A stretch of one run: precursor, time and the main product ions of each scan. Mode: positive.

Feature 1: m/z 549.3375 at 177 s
mass_to_charge = [122.0948, 126.0904, 136.1114, 166.0862, 180.1016, 299.1747, 300.1833, 301.1911, 302.1938, 303.1711, 423.2513, 424.2600, 425.2637, 426.2751, 427.2800, 428.2822, 547.3615, 549.3444]
y = [2, 3, 2, 7, 4, 20, 15, 100, 17, 3, 2, 78, 24, 59, 15, 3, 3, 60]

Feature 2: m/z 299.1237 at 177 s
mass_to_charge = [103.0498, 105.0683, 107.0477, 108.0508, 115.0563, 121.0659, 131.0519, 133.0431, 133.0638, 134.0685, 144.0548, 145.0642, 149.0612, 159.0794, 161.0615, 173.0617, 217.1025, 220.0899, 226.0806, 235.1117, 236.1084, 244.0768, 245.0967, 246.1069, 247.0838, 248.0811, 263.1093, 286.0596]
y = [5, 11, 100, 12, 5, 9, 4, 8, 88, 9, 6, 35, 7, 8, 6, 5, 6, 6, 4, 10, 5, 6, 8, 6, 5, 6, 5, 8]

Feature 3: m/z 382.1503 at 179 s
mass_to_charge = [165.0235, 182.0490, 183.0510, 184.0441, 194.0500, 195.0496, 250.1123, 251.1159, 252.1094]
y = [2, 100, 7, 3, 26, 3, 55, 6, 3]

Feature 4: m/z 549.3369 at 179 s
mass_to_charge = [299.1754, 300.1830, 301.1864, 302.1900, 424.2589, 425.2666, 426.2702, 549.3439]
y = [47, 100, 20, 2, 10, 17, 5, 21]

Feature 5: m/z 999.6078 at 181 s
mass_to_charge = [173.1316, 175.1467, 187.1477, 189.1622, 191.1432, 191.1792, 199.1475, 201.1631, 203.1794, 235.1321, 247.1685, 259.1702, 391.3009, 392.3037, 409.3100, 419.2952, 435.2883, 437.3058, 438.3094, 439.3162, 451.2871, 453.3008, 455.3145, 456.3214, 465.2961, 471.3095, 481.2970, 482.2969]
y = [18, 15, 44, 20, 16, 19, 14, 38, 30, 48, 15, 11, 39, 12, 27, 24, 28, 100, 31, 14, 15, 36, 50, 12, 13, 14, 36, 11]

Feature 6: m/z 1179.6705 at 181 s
mass_to_charge = [173.1326, 187.1484, 189.1626, 201.1628, 203.1797, 233.1561, 235.1321, 247.1712, 391.2996, 392.3038, 409.3114, 419.2937, 435.2907, 436.2915, 437.3050, 438.3065, 451.2839, 453.2989, 454.3054, 455.3170, 456.3198, 465.2979, 471.3134, 473.3289, 481.2957, 482.2965, 483.3080, 499.3080]
y = [13, 34, 16, 30, 17, 14, 18, 17, 50, 13, 47, 32, 33, 13, 99, 33, 22, 54, 21, 100, 32, 15, 30, 15, 61, 17, 15, 18]

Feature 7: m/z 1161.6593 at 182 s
mass_to_charge = [155.0707, 187.1468, 189.1628, 191.1774, 199.1487, 201.1625, 203.1806, 217.1561, 235.1322, 247.1681, 259.1699, 391.2971, 405.2803, 409.3117, 419.2969, 435.2872, 437.3062, 438.3088, 451.2863, 452.2830, 453.3006, 454.3067, 455.3150, 456.3155, 465.2996, 481.2973, 482.3015, 483.3166]
y = [19, 38, 23, 11, 12, 33, 14, 12, 19, 12, 19, 39, 13, 36, 28, 24, 100, 18, 12, 11, 47, 13, 62, 19, 12, 40, 12, 15]

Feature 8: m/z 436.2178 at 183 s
mass_to_charge = [93.0700, 126.0933, 130.0639, 133.1004, 144.0438, 145.0442, 165.0722, 166.0862, 168.1053, 180.1021, 194.0797, 196.0942, 207.1026, 228.1910, 239.0745, 251.1170, 251.1824, 291.1708, 293.1234, 311.1371, 329.1758, 415.3505, 416.3483, 417.1429, 417.3586, 419.2428, 433.3492, 434.3630]
y = [5, 7, 53, 5, 100, 8, 5, 15, 8, 8, 5, 17, 6, 5, 5, 5, 6, 9, 5, 9, 5, 14, 8, 5, 7, 7, 12, 6]

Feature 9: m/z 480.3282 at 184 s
mass_to_charge = [131.0868, 145.0979, 147.1166, 153.0568, 159.1158, 161.1309, 163.0720, 165.0663, 167.0700, 173.0977, 173.1361, 183.1146, 201.1653, 253.1956, 271.2043, 284.0976, 289.2188, 290.2185, 301.1070, 312.2292, 315.2336, 316.2396, 330.2461, 348.2530, 349.2579, 350.2627, 366.2647, 455.1981]
y = [12, 7, 12, 6, 7, 43, 10, 6, 8, 9, 8, 14, 7, 21, 9, 9, 7, 18, 6, 11, 8, 7, 12, 100, 21, 8, 10, 6]

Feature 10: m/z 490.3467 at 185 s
mass_to_charge = [121.0645, 133.1032, 135.0798, 147.0825, 149.0975, 156.1020, 161.0963, 161.1313, 162.1393, 164.1069, 165.0911, 178.1244, 179.1053, 215.1797, 255.2113, 273.2217, 274.2243, 383.2957, 384.2978, 412.3206, 413.3259, 430.2500, 430.3324, 431.3341, 432.3404, 472.3427, 473.3472, 490.3513]
y = [13, 7, 5, 5, 5, 10, 9, 29, 6, 6, 7, 6, 6, 7, 30, 92, 9, 33, 14, 47, 12, 4, 100, 31, 7, 21, 10, 30]

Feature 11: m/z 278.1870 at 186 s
mass_to_charge = [91.0534, 105.0688, 115.0530, 117.0687, 118.0727, 128.0609, 129.0691, 141.0689, 153.0703, 155.0852, 178.0777, 179.0847, 180.0890, 190.0760, 191.0855, 192.0904, 193.1004, 203.0855, 204.0930, 205.1007, 206.1047, 217.1016, 218.1088, 219.1116, 231.1176, 233.1323, 234.1360, 278.1904]
y = [24, 37, 13, 49, 6, 5, 19, 7, 5, 34, 30, 32, 5, 9, 100, 27, 15, 34, 33, 55, 11, 14, 70, 12, 5, 55, 12, 18]

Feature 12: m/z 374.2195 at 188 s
mass_to_charge = [107.0839, 119.0395, 119.0867, 131.0510, 145.0546, 182.0019, 187.1490, 193.1418, 220.0970, 221.1097, 222.1150, 223.1128, 235.1256, 236.1291, 243.1084, 249.1385, 250.1473, 251.1560, 252.1508, 253.1615, 270.9812, 318.0697, 374.2239]
y = [4, 4, 6, 4, 5, 5, 7, 5, 10, 28, 5, 5, 39, 5, 5, 43, 100, 15, 4, 7, 4, 4, 10]

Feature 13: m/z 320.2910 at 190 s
mass_to_charge = [81.0717, 91.0532, 92.0542, 121.0973, 175.1107, 183.0941, 196.0947, 221.0566, 228.2326, 229.2360, 258.1465, 259.1186, 262.0915, 304.0719]
y = [5, 33, 8, 7, 5, 5, 6, 6, 100, 15, 5, 7, 5, 5]

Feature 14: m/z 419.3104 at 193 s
mass_to_charge = [119.0834, 130.0638, 131.0709, 143.0864, 145.1021, 146.1070, 157.1032, 159.1171, 169.1009, 183.1172, 185.1299, 187.1457, 197.1310, 199.1484, 201.1643, 213.1637, 225.1637, 239.1811, 243.0857, 244.0957, 245.0991, 251.1814, 287.1183, 289.1296, 290.1327, 317.1576, 365.2852, 383.2927]
y = [4, 28, 4, 3, 6, 3, 3, 6, 5, 6, 5, 4, 6, 5, 5, 4, 6, 5, 3, 100, 13, 7, 4, 60, 7, 3, 6, 5]

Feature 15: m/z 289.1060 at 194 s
mass_to_charge = [105.0687, 107.0480, 121.0648, 133.0637, 151.0401, 152.0445, 161.0688, 171.0784, 172.0875, 175.0187, 183.1133, 187.0725, 188.0792, 195.0839, 199.0735, 201.0878, 211.1207, 214.0649, 216.0951, 221.1100, 224.1024, 229.0726, 238.1267, 243.0869, 244.0964, 245.0638, 245.0993, 250.1290]
y = [4, 7, 4, 9, 38, 6, 7, 7, 10, 6, 5, 50, 11, 5, 10, 5, 7, 5, 9, 5, 7, 12, 5, 10, 100, 5, 21, 6]

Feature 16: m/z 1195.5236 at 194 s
mass_to_charge = [115.0367, 127.0426, 133.0491, 145.0490, 155.0697, 163.0599, 173.0830, 205.1119, 235.1182, 249.1367, 259.0857, 295.1035, 295.2046, 296.1033, 325.1111, 327.1207, 331.2293, 332.2353, 381.1713, 409.2787, 427.2896, 445.2936, 446.3006, 447.3008, 589.3437, 607.3440, 608.3441, 625.2543]
y = [4, 3, 5, 11, 19, 12, 6, 4, 3, 3, 6, 25, 3, 5, 18, 4, 13, 7, 4, 4, 12, 100, 19, 4, 5, 21, 11, 6]

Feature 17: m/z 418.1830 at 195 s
mass_to_charge = [130.0639, 131.0660, 243.0891, 244.0964, 245.0986, 274.1043, 289.1298, 290.1322, 295.1535]
y = [32, 3, 4, 100, 15, 2, 45, 9, 2]

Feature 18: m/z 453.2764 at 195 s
mass_to_charge = [95.0810, 109.1011, 121.0998, 130.0662, 135.1147, 144.0915, 147.1107, 149.0559, 161.1306, 173.1295, 180.1013, 183.1153, 187.1463, 189.0859, 199.1442, 201.1619, 211.1464, 226.0822, 295.1537, 325.2587, 351.2509, 352.2537, 375.2543, 376.2542, 393.2559, 394.2631, 451.2626, 453.2827]
y = [3, 2, 2, 2, 2, 2, 2, 2, 2, 2, 6, 4, 4, 2, 4, 3, 2, 2, 2, 3, 14, 6, 8, 3, 5, 2, 3, 100]

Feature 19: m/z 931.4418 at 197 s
mass_to_charge = [85.0260, 127.0397, 137.0562, 145.0464, 155.0710, 159.0649, 163.0638, 169.0938, 173.0388, 180.1007, 183.1380, 188.0664, 199.1005, 218.0800, 298.1273, 301.1732, 314.2187, 331.2278, 332.2322, 409.2897, 427.2841, 445.2944, 446.2982, 447.3001, 453.2773, 525.1109, 607.3495, 622.0237]
y = [3, 4, 4, 10, 5, 3, 13, 3, 3, 5, 4, 4, 3, 6, 3, 4, 3, 26, 5, 3, 18, 100, 41, 8, 6, 4, 4, 3]

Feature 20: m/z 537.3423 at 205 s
mass_to_charge = [110.0698, 156.0767, 157.0788, 173.0968, 203.1396, 203.1769, 213.1699, 217.1561, 227.1402, 243.1730, 269.1922, 319.2392, 337.2052, 337.2514, 338.2538, 465.3308, 474.3073, 484.3483, 492.3216, 493.3295, 510.3342, 511.3370, 519.3337, 528.3448, 529.3539, 534.2537, 534.3700, 537.3417]
y = [46, 100, 5, 3, 3, 5, 4, 3, 3, 4, 3, 8, 4, 14, 5, 3, 3, 3, 32, 12, 17, 8, 3, 18, 8, 4, 3, 7]

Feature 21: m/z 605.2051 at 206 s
mass_to_charge = [178.0863, 187.1471, 285.1212, 315.0491, 316.0570, 329.0826, 406.0871, 438.1230, 478.1200, 478.1556, 479.1287, 480.1286, 481.1338, 482.1397, 603.1824, 603.2227, 603.2996, 605.2124]
y = [3, 3, 3, 12, 2, 2, 4, 3, 3, 3, 5, 100, 21, 5, 2, 2, 2, 4]

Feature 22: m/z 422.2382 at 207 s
mass_to_charge = [108.0754, 124.0362, 124.0749, 130.0639, 131.0694, 138.0897, 166.0849, 167.0893, 168.1055, 180.1008, 181.1277, 185.1071, 199.1233, 212.1426, 220.1043, 222.1201, 224.1325, 227.1573, 235.1267, 236.1265, 242.0607, 255.1493, 256.1521, 280.1245, 295.1441, 296.1484, 297.1587, 298.1657]
y = [5, 4, 4, 87, 9, 5, 34, 3, 4, 18, 4, 30, 15, 4, 5, 4, 6, 9, 8, 4, 4, 71, 12, 13, 100, 19, 39, 5]

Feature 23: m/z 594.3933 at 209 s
mass_to_charge = [84.0794, 93.0701, 95.0853, 105.0688, 107.0845, 109.0985, 119.0835, 121.0981, 135.1154, 144.1004, 145.1034, 146.1028, 147.1172, 149.1326, 159.1157, 161.1327, 215.1756, 246.1347, 288.1458, 289.1474, 304.1390, 305.1444, 306.1557, 307.1593, 308.1617, 345.1789, 470.2751, 594.4002]
y = [19, 7, 6, 6, 14, 12, 6, 12, 9, 50, 9, 3, 9, 7, 5, 5, 5, 6, 10, 4, 60, 9, 100, 17, 3, 4, 5, 67]

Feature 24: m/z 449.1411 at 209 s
mass_to_charge = [107.0473, 135.1129, 145.1009, 147.1144, 151.1167, 157.1001, 159.1181, 163.0196, 165.0882, 176.0699, 180.1020, 183.1167, 195.1152, 253.1934, 258.0347, 271.1984, 279.2063, 281.2219, 286.0272, 288.0279, 289.2139, 299.2409, 305.2100, 337.0249, 338.0295, 393.0885, 394.0955, 429.2966]
y = [11, 9, 13, 20, 9, 14, 10, 9, 9, 10, 9, 12, 8, 18, 14, 15, 13, 17, 78, 19, 21, 8, 12, 100, 18, 55, 8, 17]

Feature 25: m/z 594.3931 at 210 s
mass_to_charge = [84.0793, 91.0554, 93.0686, 95.0822, 105.0691, 106.0717, 107.0855, 109.1004, 119.0856, 121.1004, 135.1159, 144.1010, 145.1021, 147.1160, 149.1297, 159.1156, 161.1340, 163.1449, 180.1013, 203.1800, 215.1789, 246.1346, 288.1439, 304.1391, 305.1408, 306.1553, 307.1604, 594.3997]
y = [10, 2, 8, 3, 7, 2, 16, 6, 5, 7, 11, 29, 4, 10, 5, 3, 4, 4, 2, 3, 2, 3, 10, 53, 9, 100, 13, 59]

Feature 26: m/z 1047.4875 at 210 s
mass_to_charge = [115.0403, 145.0490, 155.0708, 157.0990, 163.0583, 183.1365, 259.0826, 267.1817, 279.2085, 295.1013, 297.2211, 315.2321, 316.2386, 325.1145, 393.2718, 411.2926, 412.2952, 429.3006, 430.3029, 431.3029, 477.2881, 478.2904, 573.3444, 591.3549, 592.3551]
y = [2, 12, 2, 2, 9, 2, 5, 2, 4, 7, 6, 22, 4, 7, 3, 12, 4, 100, 29, 5, 5, 3, 2, 21, 9]

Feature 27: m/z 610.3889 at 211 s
mass_to_charge = [84.0800, 93.0677, 97.0824, 107.0838, 121.0987, 123.1165, 144.0682, 144.1000, 151.1117, 159.1209, 169.1310, 170.1227, 177.1145, 180.1048, 189.1669, 199.1487, 201.1602, 219.1645, 283.1177, 304.1396, 305.1520, 306.1555, 307.1580, 314.0969, 315.0539, 520.3704, 593.3046, 610.3967]
y = [12, 8, 6, 14, 14, 16, 7, 26, 18, 9, 7, 8, 7, 6, 7, 6, 7, 7, 6, 44, 13, 100, 15, 10, 9, 6, 7, 55]

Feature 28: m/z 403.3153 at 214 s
mass_to_charge = [119.0875, 121.1015, 133.1009, 143.0804, 145.1012, 147.1169, 149.1312, 159.1170, 161.1317, 171.1175, 173.1352, 185.1313, 189.1641, 199.1475, 201.1656, 213.1628, 215.1814, 227.1818, 241.1940, 253.1972, 255.2087, 281.2269, 349.2955, 367.2904, 385.3086, 386.3141, 400.3584, 401.3623]
y = [18, 23, 24, 16, 41, 46, 20, 60, 36, 31, 25, 36, 17, 41, 26, 44, 51, 48, 30, 38, 44, 24, 25, 16, 56, 21, 71, 100]

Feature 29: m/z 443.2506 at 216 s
mass_to_charge = [99.0555, 121.0994, 137.0701, 138.0766, 145.1022, 149.0950, 163.0745, 165.0901, 171.1171, 173.1324, 177.0889, 181.1200, 189.0896, 203.1065, 223.1114, 267.1692, 270.1134, 283.1815, 285.1171, 286.1044, 287.1393, 288.1241, 289.1250, 319.1910, 329.2151, 408.2198, 425.2694, 426.2287]
y = [25, 8, 100, 10, 9, 9, 12, 21, 9, 9, 9, 14, 8, 13, 9, 10, 43, 8, 8, 9, 35, 16, 10, 15, 8, 15, 17, 27]

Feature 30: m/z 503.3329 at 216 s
mass_to_charge = [109.1011, 119.0852, 133.0988, 135.1169, 151.1157, 161.1304, 175.1449, 179.1104, 187.1433, 189.1683, 191.1391, 201.1644, 203.1045, 205.1541, 213.1269, 217.0365, 237.1092, 255.1872, 256.1922, 257.1940, 289.1570, 303.1878, 378.2534, 379.2688, 380.2655, 405.3272, 466.0994, 503.3322]
y = [7, 5, 5, 8, 6, 5, 5, 5, 8, 5, 5, 10, 5, 9, 5, 5, 8, 100, 38, 5, 5, 5, 5, 10, 6, 12, 9, 16]

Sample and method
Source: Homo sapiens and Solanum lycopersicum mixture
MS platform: maXis
Serum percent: 0
Material: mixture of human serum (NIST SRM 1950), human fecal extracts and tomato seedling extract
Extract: 70/30 methanol/water, SPE Oasis HLB
Study: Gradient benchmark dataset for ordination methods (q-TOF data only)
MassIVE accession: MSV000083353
